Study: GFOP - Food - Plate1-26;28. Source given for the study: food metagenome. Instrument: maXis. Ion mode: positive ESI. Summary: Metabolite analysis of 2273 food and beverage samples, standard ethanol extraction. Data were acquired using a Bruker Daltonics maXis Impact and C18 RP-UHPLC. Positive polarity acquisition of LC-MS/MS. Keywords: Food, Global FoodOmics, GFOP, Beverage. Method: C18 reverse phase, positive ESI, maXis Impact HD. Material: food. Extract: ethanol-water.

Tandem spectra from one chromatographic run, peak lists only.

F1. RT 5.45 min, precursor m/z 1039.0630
(120.0794,29)
(150.0586,13)
(199.1075,24)
(226.1187,21)
(227.1019,79)
(249.1249,29)
(296.1970,23)
(299.1349,19)
(300.1937,15)
(308.1985,14)
(312.1630,13)
(326.1707,36)
(329.1823,19)
(340.1629,41)
(342.1795,20)
(365.2168,15)
(383.2271,14)
(411.2242,36)
(427.2650,13)
(428.2521,16)
(453.2477,30)
(455.2647,34)
(475.2222,100)
(476.2221,22)
(583.3211,100)
(584.3268,27)
(591.3119,15)
(638.3469,35)
(639.3568,13)
(682.3859,14)
(809.4193,20)
(908.4850,27)
(933.5343,19)
(934.5455,16)
(1032.5641,19)
(1032.6123,36)

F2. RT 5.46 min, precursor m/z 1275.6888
(199.1073,7)
(226.1196,6)
(227.1019,26)
(249.1286,9)
(296.1972,8)
(308.1985,8)
(326.1697,28)
(340.1598,12)
(342.1807,10)
(365.2162,6)
(395.2639,7)
(409.2430,10)
(455.2654,15)
(472.2932,7)
(475.2225,100)
(476.2246,21)
(477.2206,6)
(537.2975,7)
(555.3300,6)
(583.3239,56)
(584.3259,21)
(603.2820,7)
(620.3402,6)
(638.3503,23)
(639.3541,10)
(811.4238,6)
(867.9658,9)
(868.4678,7)
(871.4705,11)
(872.4741,6)
(908.4944,6)
(1032.6110,22)
(1033.6099,11)
(1057.5397,32)
(1058.5419,18)
(1059.5486,6)

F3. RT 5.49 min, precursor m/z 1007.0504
(150.0573,17)
(197.1289,13)
(199.1073,21)
(201.1231,33)
(226.1184,20)
(227.1021,63)
(249.1263,25)
(296.1963,16)
(298.1758,12)
(300.1922,50)
(326.1715,45)
(340.1618,48)
(342.1812,23)
(365.2202,19)
(409.2440,15)
(453.2461,32)
(455.2654,30)
(463.2572,22)
(472.2908,15)
(475.2222,100)
(476.2244,21)
(537.3021,16)
(583.3235,94)
(584.3262,32)
(609.3404,16)
(638.3506,39)
(639.3538,12)
(707.3796,18)
(809.4199,17)
(834.4695,14)
(908.4872,20)
(933.5399,25)
(934.5423,13)
(968.0228,22)
(968.5249,21)
(969.0251,12)

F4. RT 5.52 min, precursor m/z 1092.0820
(197.1262,11)
(199.1080,12)
(227.1026,50)
(249.1246,17)
(296.1983,15)
(298.1778,13)
(326.1695,40)
(337.2247,11)
(340.1620,14)
(341.1494,13)
(342.1819,16)
(365.2187,14)
(395.2649,14)
(410.1678,59)
(411.1689,12)
(428.1781,43)
(453.2460,13)
(455.2656,23)
(475.2214,94)
(476.2257,20)
(523.2513,86)
(524.2520,14)
(537.3023,12)
(541.2611,61)
(542.2636,23)
(583.3222,70)
(584.3256,18)
(609.3421,16)
(638.3482,28)
(640.3318,100)
(641.3353,31)
(803.3952,24)
(908.4839,14)
(1032.6056,24)
(1057.5389,32)
(1058.5408,16)

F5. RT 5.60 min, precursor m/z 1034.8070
(136.0765,12)
(199.1081,14)
(227.1031,40)
(245.1285,9)
(249.1272,20)
(296.1936,13)
(312.1581,18)
(326.1699,37)
(337.2242,11)
(340.1622,22)
(342.1794,16)
(365.2185,15)
(383.2278,43)
(384.2314,14)
(395.2635,11)
(411.2229,100)
(412.2282,23)
(453.2460,19)
(455.2647,23)
(475.2226,69)
(476.2238,15)
(537.3012,11)
(546.2919,9)
(574.2857,50)
(575.2907,16)
(583.3234,54)
(584.3262,20)
(609.3394,20)
(610.3451,11)
(638.3495,24)
(639.3536,10)
(776.4291,12)
(809.4166,10)
(908.4808,14)
(933.5389,13)
(1032.6062,27)

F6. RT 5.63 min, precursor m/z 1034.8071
(120.0818,12)
(136.0756,12)
(199.1069,10)
(217.1339,14)
(227.1021,47)
(245.1260,9)
(249.1287,14)
(296.1950,12)
(298.1778,10)
(308.1954,9)
(312.1591,11)
(326.1698,41)
(337.2235,11)
(340.1600,18)
(342.1783,17)
(365.2208,23)
(383.2315,41)
(395.2662,9)
(399.2037,9)
(411.2245,100)
(412.2266,27)
(453.2438,13)
(455.2641,17)
(472.2904,9)
(475.2208,67)
(476.2251,20)
(574.2876,48)
(575.2872,18)
(583.3230,59)
(584.3228,20)
(609.3430,17)
(638.3521,24)
(809.4200,9)
(818.4198,12)
(908.4757,11)
(1032.6082,21)

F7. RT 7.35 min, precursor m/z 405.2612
(155.0683,4)
(283.2633,15)
(284.2672,8)
(293.1309,3)
(402.3500,3)
(405.2614,100)

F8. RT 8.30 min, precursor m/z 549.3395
(549.3402,100)

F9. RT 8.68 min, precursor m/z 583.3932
(117.0917,6)
(447.2931,7)
(505.3387,6)
(580.3867,7)
(583.3923,100)

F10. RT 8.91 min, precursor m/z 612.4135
(117.0897,5)
(447.2957,10)
(563.3824,5)
(612.4133,100)

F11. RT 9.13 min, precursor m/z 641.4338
(389.2549,6)
(505.3390,7)
(641.4344,100)

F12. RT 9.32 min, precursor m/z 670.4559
(311.2937,5)
(389.2554,4)
(563.3790,4)
(670.4552,100)

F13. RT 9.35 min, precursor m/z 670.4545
(389.2596,8)
(447.2866,5)
(667.3956,5)
(670.4540,100)

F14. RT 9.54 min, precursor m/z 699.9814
(186.1244,5)
(447.2775,6)
(563.3941,6)
(699.9764,100)

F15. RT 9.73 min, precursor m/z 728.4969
(157.1071,3)
(389.2556,4)
(447.2955,6)
(621.4171,3)
(728.4985,100)

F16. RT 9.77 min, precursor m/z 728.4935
(117.0879,4)
(157.1043,4)
(389.2512,4)
(393.3020,4)
(447.2949,5)
(505.3321,6)
(679.4578,6)
(728.4975,100)

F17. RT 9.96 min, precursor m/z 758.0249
(184.0727,6)
(429.2828,3)
(447.2959,4)
(505.3372,4)
(563.3734,5)
(679.4609,3)
(737.4904,3)
(755.4635,5)
(756.4521,3)
(756.5103,11)
(758.0172,100)

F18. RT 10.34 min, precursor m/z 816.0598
(117.0908,5)
(175.1316,2)
(184.0715,1)
(186.1260,3)
(215.1480,2)
(244.1667,2)
(255.1595,1)
(389.2531,3)
(390.2518,1)
(447.2935,4)
(505.3336,3)
(506.3534,2)
(563.3724,2)
(564.3615,2)
(621.4213,3)
(679.4539,4)
(795.5262,1)
(814.5496,9)
(816.0620,100)

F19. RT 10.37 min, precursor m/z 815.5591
(99.0818,2)
(157.1187,2)
(175.1339,2)
(215.1458,2)
(331.2144,2)
(447.2957,2)
(505.3329,4)
(563.3790,3)
(621.4213,3)
(679.4622,1)
(680.4677,2)
(795.5433,3)
(796.5536,1)
(815.5602,100)

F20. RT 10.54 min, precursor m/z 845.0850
(117.0917,3)
(157.1016,3)
(157.1218,2)
(175.1330,2)
(186.1252,2)
(233.1713,2)
(331.2104,2)
(389.2495,4)
(447.2915,5)
(448.2965,1)
(505.3335,3)
(563.3720,3)
(564.3755,2)
(621.4177,3)
(622.4199,2)
(679.4491,2)
(737.5076,3)
(795.5410,2)
(796.5541,2)
(843.5087,3)
(843.5728,9)
(845.0844,100)

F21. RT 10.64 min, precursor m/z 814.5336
(157.1212,2)
(359.2066,2)
(417.2404,5)
(418.2479,2)
(475.2956,3)
(533.3304,7)
(591.3677,3)
(649.4222,5)
(707.4575,5)
(812.0526,2)
(814.5347,100)

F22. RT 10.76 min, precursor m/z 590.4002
(587.5094,5)
(587.5493,10)
(588.5535,5)
(590.4013,100)

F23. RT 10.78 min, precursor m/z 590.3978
(389.2677,4)
(587.5404,7)
(588.5505,4)
(590.4003,100)

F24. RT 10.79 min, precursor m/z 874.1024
(99.0802,2)
(117.0925,2)
(157.1037,2)
(157.1256,2)
(175.1360,3)
(186.1255,2)
(206.1426,2)
(233.1744,3)
(244.1601,1)
(389.2554,3)
(447.2901,3)
(448.2985,1)
(505.3291,4)
(506.3417,2)
(563.3754,6)
(621.4222,3)
(622.4194,2)
(679.4617,5)
(737.5034,3)
(795.5475,3)
(796.5523,1)
(853.5908,3)
(872.5826,5)
(874.1043,100)

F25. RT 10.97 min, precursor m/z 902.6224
(115.0747,2)
(117.0932,4)
(157.1038,2)
(233.1698,2)
(331.2068,2)
(447.2933,6)
(505.3398,2)
(563.3765,4)
(564.3845,2)
(621.4161,4)
(679.4677,2)
(737.4998,2)
(795.5472,4)
(796.5394,2)
(853.5842,4)
(900.6499,2)
(902.6213,100)

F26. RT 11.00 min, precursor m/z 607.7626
(380.2449,54)
(447.2801,61)
(467.3153,62)
(505.3302,65)
(563.3802,67)
(605.4243,100)

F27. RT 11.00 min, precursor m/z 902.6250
(99.0801,4)
(117.0910,3)
(157.1079,2)
(175.1339,3)
(186.1234,3)
(215.1466,2)
(233.1689,2)
(273.1847,2)
(313.1980,2)
(360.2503,2)
(389.2554,2)
(447.2846,3)
(505.3344,4)
(563.3726,4)
(621.4220,3)
(679.4648,5)
(680.4706,2)
(737.5020,4)
(795.5520,2)
(873.5916,2)
(902.6220,100)

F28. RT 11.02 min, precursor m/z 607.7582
(186.1250,55)
(389.2506,77)
(409.2703,73)
(438.2934,100)
(447.2909,85)
(604.7723,57)
(605.4233,83)

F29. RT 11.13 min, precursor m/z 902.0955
(87.0448,2)
(99.0793,3)
(117.0918,2)
(157.1188,2)
(200.1194,3)
(359.2072,3)
(417.2426,3)
(475.2888,4)
(533.3267,2)
(591.3677,3)
(649.4105,4)
(650.4267,2)
(707.4492,4)
(708.4521,3)
(765.4919,3)
(766.4944,3)
(823.5403,2)
(879.5899,2)
(881.5841,3)
(899.1193,4)
(899.6211,5)
(902.0989,100)

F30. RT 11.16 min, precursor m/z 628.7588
(351.2283,4)
(380.2450,5)
(409.2757,3)
(505.3302,5)
(563.3831,7)
(621.4143,4)
(625.3950,5)
(628.7612,100)

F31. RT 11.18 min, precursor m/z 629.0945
(313.2012,4)
(389.2518,3)
(409.7701,2)
(447.2880,3)
(467.3094,4)
(467.8095,2)
(496.3385,3)
(563.3653,3)
(564.3781,2)
(585.5383,2)
(621.4211,2)
(629.0944,100)

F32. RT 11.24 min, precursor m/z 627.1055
(273.1867,10)
(380.2488,16)
(389.2526,19)
(409.2645,14)
(438.2892,15)
(447.2963,25)
(467.3104,20)
(479.9949,10)
(496.3302,10)
(505.3304,14)
(542.0178,10)
(563.3698,24)
(621.4144,12)
(624.0331,100)
(624.3814,19)
(625.0336,19)
(625.2908,11)
(625.3846,14)

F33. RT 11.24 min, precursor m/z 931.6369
(99.0820,3)
(117.0899,4)
(157.1012,3)
(175.1310,3)
(186.1265,3)
(215.1495,3)
(389.2642,2)
(447.2934,2)
(475.2907,3)
(505.3381,4)
(506.3488,3)
(563.3793,3)
(621.4128,4)
(679.4755,4)
(737.5028,4)
(769.6357,3)
(795.5448,3)
(853.5894,2)
(928.1317,2)
(929.1436,3)
(931.6401,100)

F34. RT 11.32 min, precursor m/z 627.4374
(542.0054,20)
(613.0823,21)
(624.0320,100)
(624.3895,36)
(625.0297,19)
(625.3089,26)

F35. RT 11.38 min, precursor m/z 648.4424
(496.3309,5)
(621.4072,6)
(622.4162,4)
(648.4394,100)

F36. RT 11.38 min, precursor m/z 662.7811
(136.0632,9)
(179.1160,9)
(489.3275,8)
(662.7796,100)

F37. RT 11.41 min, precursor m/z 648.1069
(313.1918,2)
(380.2448,2)
(409.2602,3)
(438.2906,5)
(445.2723,2)
(447.2936,5)
(467.3120,3)
(487.3228,2)
(505.3331,3)
(525.8612,3)
(603.4142,3)
(621.4142,2)
(648.1063,100)

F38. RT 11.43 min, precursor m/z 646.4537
(157.1008,33)
(313.1914,41)
(389.2523,100)
(409.2699,59)
(447.2955,78)
(448.2948,34)
(496.3355,41)
(505.3303,56)
(525.3542,40)
(563.3782,50)
(621.4197,36)
(632.0859,35)

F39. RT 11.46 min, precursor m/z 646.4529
(117.0905,54)
(175.1322,76)
(233.1741,51)
(380.2483,83)
(389.2435,64)
(390.2509,51)
(409.2689,70)
(438.2919,69)
(447.2890,99)
(467.2806,49)
(467.3100,96)
(475.2827,43)
(496.3265,99)
(505.3426,94)
(525.8487,43)
(563.3738,77)
(621.4211,100)
(632.4294,58)
(643.4418,42)

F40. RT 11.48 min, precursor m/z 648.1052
(87.0444,2)
(117.0924,2)
(175.1277,1)
(176.0626,1)
(313.1964,2)
(351.2244,2)
(380.2483,4)
(389.2496,3)
(409.2676,4)
(438.2922,2)
(438.7863,3)
(447.2908,3)
(448.2964,1)
(452.7851,1)
(467.3080,2)
(475.2943,1)
(496.3300,2)
(505.3404,3)
(506.3362,1)
(525.3467,2)
(525.8445,2)
(533.3314,2)
(563.3775,2)
(574.3807,1)
(583.4017,1)
(591.3644,2)
(621.4245,3)
(632.0875,3)
(632.4236,3)
(632.7519,1)
(648.1046,100)
